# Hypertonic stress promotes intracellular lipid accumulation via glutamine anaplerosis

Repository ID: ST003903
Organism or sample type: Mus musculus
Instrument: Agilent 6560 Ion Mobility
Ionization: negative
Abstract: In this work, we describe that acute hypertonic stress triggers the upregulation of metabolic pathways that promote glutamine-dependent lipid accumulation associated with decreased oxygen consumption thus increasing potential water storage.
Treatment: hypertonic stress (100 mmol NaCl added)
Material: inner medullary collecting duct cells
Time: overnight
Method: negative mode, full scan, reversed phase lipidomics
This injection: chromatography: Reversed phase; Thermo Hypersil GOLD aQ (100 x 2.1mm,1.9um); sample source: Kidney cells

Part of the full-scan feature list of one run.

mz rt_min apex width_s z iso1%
742.5747 14.98 4.8e4 11 1 51
803.7479 14.98 3.1e4 27 1 62
710.6295 14.99 6.4e4 6 1 45
768.5903 14.99 4.8e4 12 1 54
684.6143 15.01 3.6e4 7 1 50
678.6042 15.03 9.4e4 9 1 50
645.5611 15.03 5.1e4 6 1 48
652.5883 15.04 7.1e4 7 1 47
804.5807 15.04 4.5e4 12 - -
744.5845 15.08 3.6e4 10 1 46
818.6279 15.09 3.2e6 12 1 49
1592.2534 15.09 5.9e4 9 1 97
1566.2371 15.09 3.2e4 9 1 89
792.6122 15.11 8.7e5 12 1 47
1618.2719 15.11 3.6e4 9 1 105
844.6440 15.13 1.1e6 13 1 50
870.6585 15.13 1.6e5 25 1 54
676.6249 15.13 3.3e4 7 1 60
719.6903 15.14 3.6e4 10 1 47
1631.3009 15.16 1.1e5 10 1 102
1657.3163 15.16 4.3e4 9 1 104
650.6093 15.16 3.9e4 8 1 44
860.6409 15.18 8.3e5 13 1 54
886.6528 15.18 4.1e5 18 1 56
1670.3477 15.18 9.2e4 10 1 109
1605.2846 15.18 6.6e4 10 1 98
912.6647 15.18 5.9e4 27 1 60
797.6516 15.18 3.4e4 15 1 58
857.6752 15.19 5.0e6 14 1 52
925.6615 15.19 1.2e5 18 1 58
1673.3221 15.19 4.8e4 11 1 97
835.6222 15.21 3.3e4 22 - -
1221.8183 15.23 1.2e5 7 1 71
1644.3322 15.23 1.1e5 10 1 104
1175.8128 15.23 3.4e4 7 1 71
1647.3186 15.23 3.2e4 11 1 81
831.6596 15.24 3.1e6 12 1 49
1618.3134 15.24 4.4e4 8 1 99
899.6461 15.26 8.4e4 16 1 55
842.6694 15.28 4.9e4 7 - -
808.6210 15.29 4.8e4 12 1 52
883.6896 15.29 3.6e4 17 1 61
756.5912 15.31 1.4e6 8 1 45
782.6066 15.31 5.8e5 9 1 50
1569.2640 15.31 5.5e4 8 1 104
1543.2459 15.31 3.7e4 8 1 98
824.5812 15.33 4.3e4 10 1 46
1163.7485 15.33 3.2e4 35 1 70
646.6138 15.34 5.6e4 8 1 51
692.6199 15.36 2.8e6 8 1 45
165.0191 15.36 4.1e4 19 - -
666.6043 15.38 2.7e6 7 1 44
620.5983 15.38 6.3e4 7 1 50
791.7487 15.38 4.3e4 19 1 61
784.6214 15.41 4.3e5 11 1 48
732.5905 15.41 5.3e4 9 1 44
1018.7406 15.41 3.3e4 8 1 66
758.6065 15.43 9.8e5 9 1 49
817.6387 15.43 1.2e5 7 - -
843.6556 15.44 1.9e5 8 - -
850.6320 15.46 5.4e4 7 1 53
787.7533 15.46 3.4e4 10 1 57
717.7121 15.52 1.2e5 9 1 48
826.6322 15.54 2.4e5 10 1 54
856.6885 15.57 1.1e6 7 - -
800.6172 15.57 4.6e5 12 1 49
810.6812 15.57 4.6e4 7 1 53
924.6748 15.57 4.5e4 7 - -
747.7227 15.62 9.7e4 9 1 51
860.6875 15.62 6.6e4 15 1 29
712.6453 15.66 7.0e4 6 1 48
984.7413 15.66 4.4e4 8 1 69
816.5765 15.66 3.1e4 6 - -
834.6674 15.67 3.6e4 15 1 31
680.6196 15.69 2.3e5 6 1 46
871.6837 15.74 7.1e4 23 - -
678.6401 15.76 5.6e4 7 1 49
845.7932 15.76 3.1e4 23 1 57
845.6735 15.79 4.4e5 16 - -
1009.7462 15.79 3.4e4 12 1 67
986.7564 15.87 5.8e4 10 1 69
810.6371 15.89 6.4e4 8 1 50
784.6219 15.91 3.5e5 7 1 51
960.7413 15.92 9.0e4 6 1 66
720.6509 15.92 4.4e4 12 1 53
694.6356 15.97 3.7e6 7 1 45
112.9853 15.97 1.2e5 168 - -
762.6221 15.97 5.9e4 7 1 55
684.6060 15.97 3.9e4 6 1 46
711.6247 15.97 3.8e4 6 1 45
648.6297 15.99 6.4e4 7 1 52
898.6892 15.99 4.7e4 13 1 56
833.7950 15.99 3.4e4 16 1 56
786.6370 16.02 2.1e5 9 1 49
885.7058 16.02 9.9e4 18 1 60
872.6746 16.04 4.0e5 15 1 56
914.6831 16.04 2.0e5 14 1 58
846.6598 16.07 9.8e5 17 1 52
1661.3481 16.07 4.2e4 12 1 108
859.6909 16.09 4.0e6 18 1 53
888.6690 16.09 2.3e5 21 1 53
927.6773 16.09 1.4e5 21 1 56
1674.3786 16.09 7.3e4 13 1 108
1004.7673 16.11 6.1e4 7 1 66
759.7589 16.14 8.2e4 11 1 55
828.6482 16.17 2.7e5 8 1 53
820.6426 16.20 1.2e5 26 1 53
1011.7621 16.20 3.8e4 9 1 76
789.7693 16.22 5.3e4 10 1 61
1037.7778 16.22 3.4e4 10 1 65
980.7674 16.27 4.9e4 9 1 61
954.7518 16.29 8.5e4 9 1 62
988.7725 16.39 4.7e4 9 1 70
722.6665 16.50 3.1e4 7 1 50
964.7728 16.57 3.7e4 10 1 68
938.7569 16.59 1.0e5 7 1 58
1039.7930 16.60 3.5e4 9 1 68
801.8057 16.67 4.6e4 13 1 61
940.7692 16.67 3.7e4 12 1 61
1008.7984 16.70 3.5e4 10 1 70
982.7834 16.74 2.0e5 7 1 62
1421.9462 16.98 3.7e4 16 1 78
966.7886 17.05 3.7e4 9 1 66
917.7033 17.18 4.3e4 24 - -
900.7050 17.18 3.3e4 26 1 58
1397.9464 17.20 9.3e4 17 1 84
1010.8144 17.20 3.2e4 8 1 63
1371.9311 17.22 9.8e4 17 1 85
916.7001 17.23 7.2e4 26 - -
1423.9613 17.23 4.9e4 24 1 83
874.6900 17.28 1.1e5 31 1 54
1449.9758 17.40 3.2e4 33 1 92
1425.9782 17.63 1.9e5 20 1 90
1451.9929 17.63 5.5e4 27 1 91
1399.9631 17.65 3.0e5 19 1 86
473.2820 17.70 4.7e4 25 - -
1373.9462 17.75 4.7e4 24 1 78
248.9728 17.93 1.9e5 377 - -
1413.9780 17.95 3.1e4 17 1 85
593.4088 18.10 3.5e4 119 1 46
1454.0088 18.16 7.9e4 19 1 92
473.2818 18.16 4.6e4 151 1 33
1427.9941 18.20 2.4e5 23 1 85
1401.9776 18.28 1.0e5 28 1 79
1456.0246 18.86 5.6e4 28 1 87
1431.0133 18.93 4.5e4 31 1 46
1403.9931 19.06 5.4e4 31 1 81
1174.0336 19.77 3.5e4 9 1 87
844.6058 22.79 5.5e4 16 1 55
872.6371 22.79 3.5e4 15 1 51
810.5266 22.81 3.9e4 14 1 50
842.5906 22.82 3.1e4 15 1 51
788.5443 22.84 3.0e5 18 1 48
760.5127 22.84 5.0e4 20 1 48
816.5748 22.84 3.7e4 18 1 46
158.9753 22.86 6.6e4 30 1 17
666.5092 22.92 3.1e4 25 - -
596.5255 23.07 3.3e4 15 1 43
130.9658 23.34 3.6e4 29 - -
174.9554 23.37 3.8e4 27 - -
